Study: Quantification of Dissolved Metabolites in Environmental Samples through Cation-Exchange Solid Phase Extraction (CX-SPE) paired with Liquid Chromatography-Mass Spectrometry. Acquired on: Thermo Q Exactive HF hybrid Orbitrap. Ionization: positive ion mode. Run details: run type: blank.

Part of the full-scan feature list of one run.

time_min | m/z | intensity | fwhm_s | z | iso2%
0.89 | 150.128 | 1.6e4 | 10 | - | -
0.90 | 227.278 | 2.0e4 | 10 | - | -
0.90 | 220.169 | 2.0e4 | 25 | - | -
0.90 | 179.035 | 1.9e4 | 6 | - | -
0.92 | 140.118 | 2.4e4 | 25 | - | -
0.92 | 663.454 | 1.9e4 | 28 | - | -
0.92 | 164.067 | 1.7e4 | 43 | - | -
0.92 | 131.082 | 1.6e4 | 8 | - | -
0.93 | 302.138 | 3.4e4 | 138 | - | -
0.93 | 288.144 | 1.8e4 | 9 | - | -
0.95 | 275.278 | 4.4e4 | 148 | - | -
0.95 | 156.102 | 2.0e4 | 30 | - | -
0.95 | 141.066 | 1.9e4 | 24 | - | -
0.95 | 261.160 | 1.8e4 | 16 | - | -
0.95 | 452.322 | 1.7e4 | 11 | - | -
0.97 | 106.066 | 2.1e4 | 18 | - | -
0.97 | 354.051 | 1.6e4 | 9 | - | -
0.98 | 251.055 | 2.1e4 | 26 | - | -
0.98 | 226.211 | 2.0e4 | 63 | - | -
0.98 | 717.126 | 1.7e4 | 9 | - | -
0.98 | 297.192 | 1.6e4 | 6 | - | -
0.98 | 334.234 | 1.6e4 | 6 | - | -
1.00 | 365.207 | 1.1e5 | 418 | - | -
1.00 | 223.977 | 6.9e4 | 88 | - | -
1.00 | 108.056 | 2.1e4 | 46 | - | -
1.00 | 227.274 | 1.9e4 | 8 | - | -
1.00 | 245.194 | 1.6e4 | 8 | - | -
1.00 | 273.254 | 1.6e4 | 6 | - | -
1.01 | 194.129 | 2.3e4 | 41 | - | -
1.01 | 77.039 | 1.9e4 | 18 | - | -
1.01 | 352.321 | 1.7e4 | 20 | - | -
1.01 | 211.170 | 1.6e4 | 4 | - | -
1.01 | 61.062 | 1.5e4 | 8 | - | -
1.03 | 512.504 | 2.6e4 | 91 | - | -
1.03 | 82.049 | 1.7e4 | 18 | - | -
1.05 | 104.037 | 9.2e4 | 537 | - | -
1.05 | 445.383 | 4.9e4 | 138 | - | -
1.05 | 369.101 | 3.3e4 | 11 | - | -
1.05 | 126.077 | 3.2e4 | 5 | - | -
1.05 | 111.081 | 2.2e4 | 16 | - | -
